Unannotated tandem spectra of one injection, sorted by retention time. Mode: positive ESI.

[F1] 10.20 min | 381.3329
m/z  Abundance
109.0964  33
156.1413  44
163.1461  62
187.1140  60
214.2487  63
225.0606  42
232.0872  56
241.1720  36
241.8331  52
275.1849  26
277.0969  32
321.1616  53
324.3222  42
356.3289  45
378.7663  35
381.3321  999

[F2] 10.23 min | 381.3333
m/z  Abundance
81.0771  44
123.1160  66
137.1295  76
147.1195  110
150.0735  117
158.9660  72
181.1581  68
208.8220  74
215.2568  87
285.2537  102
286.2585  95
307.2961  87
339.3534  44
361.3526  70
379.3066  81
381.3308  999

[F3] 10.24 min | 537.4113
m/z  Abundance
86.0971  49
175.0189  44
175.0643  40
176.0679  52
189.1071  44
193.1194  63
199.1270  43
212.1010  40
224.1610  39
231.0739  41
255.1582  110
256.1603  43
256.2574  40
275.2339  40
282.2755  110
283.2772  39
293.1303  40
299.3104  88
331.2325  62
337.8025  39
461.2053  50
534.6172  40
535.2794  40
535.3354  43
535.4081  63
535.4633  38
535.5231  39
537.4131  999

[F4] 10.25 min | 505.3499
m/z  Abundance
80.9467  113
93.0739  103
97.1038  138
123.0435  116
169.1190  92
176.0682  96
177.0931  109
177.1328  108
179.1147  124
181.0889  104
199.0993  109
225.1059  94
236.1257  108
275.1981  103
281.0404  131
281.0984  108
313.2741  101
315.1558  131
340.1052  141
393.2248  629
394.2290  204
395.2331  183
464.2466  123
502.2588  104
503.2786  429
503.3770  128
503.4064  204
505.3482  999

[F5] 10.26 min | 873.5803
m/z  Abundance
66.0276  79
156.0921  76
186.1205  98
215.1522  103
233.1793  80
261.1664  82
287.1577  86
293.2125  84
334.1686  94
379.2820  84
388.2309  95
408.2390  94
425.3616  77
427.1811  100
519.3582  109
527.3026  79
539.3014  94
620.4309  88
679.4484  113
687.3892  77
791.5739  275
791.6658  82
792.5827  82
813.5634  401
813.6332  98
814.5647  147
815.5698  96
873.5819  999

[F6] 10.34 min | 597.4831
m/z  Abundance
137.0569  64
163.1109  114
184.0602  101
190.1232  110
192.1364  269
193.1408  68
207.0676  139
218.1150  123
220.0937  76
225.0731  253
234.1080  63
236.1271  145
238.1385  65
262.1073  263
263.1114  75
264.1239  999
265.1243  247
267.0844  77
280.1158  87
282.1343  79
314.1770  87
338.1992  116
376.1733  136
444.3082  90
488.2993  651
489.3015  220
490.3110  129
490.3583  71

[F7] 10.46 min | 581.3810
m/z  Abundance
121.0651  76
156.0968  50
190.1201  89
190.9707  54
192.1310  57
202.0693  78
218.1177  81
219.1712  47
236.1263  98
239.1041  50
263.1172  55
264.1229  181
265.1264  95
285.3546  53
326.3053  54
357.1292  66
397.2351  75
409.8710  56
467.2755  64
469.2550  114
497.2776  342
498.2760  68
521.3679  73
539.3211  233
540.3354  60
552.6191  47
564.4985  51
581.3791  999

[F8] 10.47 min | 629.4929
m/z  Abundance
86.0946  75
137.1109  65
141.9362  80
151.0719  123
156.0670  69
165.0562  70
173.1506  65
177.0878  165
179.0339  87
179.1251  67
184.0972  76
197.0762  69
199.0598  69
200.1298  75
227.0844  69
239.0548  259
241.0667  128
257.0692  65
259.0797  66
265.1764  82
284.0263  75
335.2134  107
388.2891  80
408.2708  73
521.3027  177
584.4450  72
627.4832  86
629.4941  999

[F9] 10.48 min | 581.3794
m/z  Abundance
87.0426  54
109.1090  65
121.0974  116
133.0333  59
162.0564  52
162.9992  51
183.0656  60
189.1128  59
190.1190  61
192.1409  93
193.1417  52
211.1084  54
225.0699  97
262.1065  149
264.1225  235
285.1021  52
353.2365  59
386.7318  57
397.2393  118
441.2132  76
466.3011  86
467.3140  60
469.2574  275
470.2605  62
497.2805  81
539.3203  115
578.4014  82
581.3818  999

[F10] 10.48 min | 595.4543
m/z  Abundance
168.1018  43
190.1184  74
221.0913  47
234.1096  79
249.0650  55
253.1507  44
262.1063  87
263.1150  88
264.1221  147
265.1283  56
280.1167  72
282.1334  56
310.3064  68
310.3156  53
313.1984  66
322.2389  44
332.1053  72
350.1280  46
360.2201  42
361.1866  44
406.1837  76
407.1925  50
463.2511  67
518.3235  85
519.3162  71
593.3863  72
593.4887  71
595.4534  999

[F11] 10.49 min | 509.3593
m/z  Abundance
85.0610  69
98.0620  78
121.1105  62
132.1063  84
149.1326  82
161.1290  63
167.0287  74
179.1003  76
229.1050  80
248.1372  65
269.0721  65
271.9591  76
283.2635  82
283.3133  79
289.8113  65
307.1535  65
314.3020  67
318.7938  73
343.1449  65
397.2363  154
397.2854  62
457.0314  88
467.2000  67
485.4800  73
507.2917  69
507.3487  67
507.4457  67
509.3575  999

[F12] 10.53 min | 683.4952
m/z  Abundance
83.0489  145
87.0451  161
198.8800  159
232.1295  145
235.1589  149
244.1260  195
265.1662  149
306.1286  195
306.2096  147
308.2200  153
309.1294  330
337.2157  181
365.1865  193
382.2205  287
392.2654  165
407.2468  159
494.3398  179
512.3569  436
514.3685  167
519.3648  999
520.3637  567
575.3200  173
624.4798  273
626.4322  243
627.4371  205
680.4437  145
681.4874  177
683.4926  732

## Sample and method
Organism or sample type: Pseudomonas aeruginosa
Mass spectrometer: maXis
Study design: Clinical bacterial isolates from cystic fibrosis patients were grown on Todd Hewitt agar and profiled by LC-MS. Runs include isolates of several species plus blanks and mixed controls.
Preparation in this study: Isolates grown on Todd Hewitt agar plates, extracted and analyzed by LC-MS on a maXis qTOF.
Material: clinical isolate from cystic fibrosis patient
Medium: Todd Hewitt agar
Project: CF Strains Todd Hewitt Agar
